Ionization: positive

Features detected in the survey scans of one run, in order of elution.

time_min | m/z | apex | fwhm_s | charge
2.44 | 314.178 | 9.1e0 | 5 | -
2.44 | 115.973 | 6.1e0 | 5 | -
2.45 | 112.960 | 1.4e1 | 3 | -
2.45 | 159.960 | 1.0e1 | 12 | -
2.46 | 186.954 | 3.3e1 | 4 | -
2.46 | 102.015 | 9.5e0 | 4 | -
2.46 | 117.938 | 9.1e0 | 3 | -
2.46 | 322.100 | 5.7e0 | 3 | -
2.48 | 186.962 | 3.1e1 | 4 | -
2.49 | 111.984 | 1.4e1 | 3 | -
2.49 | 154.961 | 3.0e0 | 4 | -
2.49 | 111.522 | 3.0e0 | 7 | -
2.49 | 116.073 | 1.0e1 | 5 | -
2.49 | 115.966 | 8.1e0 | 4 | -
2.49 | 100.510 | 7.1e0 | 10 | -
2.51 | 171.026 | 2.2e1 | 3 | -
2.52 | 182.964 | 1.1e1 | 5 | -
2.52 | 126.956 | 6.1e0 | 6 | -
2.53 | 219.011 | 6.1e0 | 3 | -
2.54 | 117.963 | 3.3e0 | 4 | -
2.54 | 129.018 | 3.0e0 | 3 | -
2.54 | 397.164 | 3.0e0 | 8 | -
2.55 | 110.018 | 1.0e1 | 4 | -
2.55 | 322.201 | 4.1e0 | 3 | -
2.55 | 131.048 | 2.8e1 | 2 | -
2.55 | 110.023 | 6.1e0 | 4 | -
2.55 | 102.013 | 4.1e0 | 3 | -
2.57 | 506.093 | 3.0e0 | 4 | -
2.58 | 398.152 | 7.5e0 | 3 | -
2.59 | 114.973 | 1.7e1 | 4 | -
2.59 | 142.963 | 5.1e0 | 8 | -
2.59 | 402.250 | 4.1e0 | 5 | -
2.60 | 128.950 | 3.4e1 | 5 | -
2.60 | 139.014 | 4.1e0 | 5 | -
2.61 | 112.961 | 1.1e1 | 8 | -
2.61 | 117.934 | 9.0e0 | 4 | -
2.62 | 100.515 | 4.1e0 | 4 | -
2.63 | 101.006 | 2.0e0 | 4 | -
2.65 | 171.988 | 7.1e0 | 6 | -
2.65 | 156.967 | 7.1e0 | 3 | -
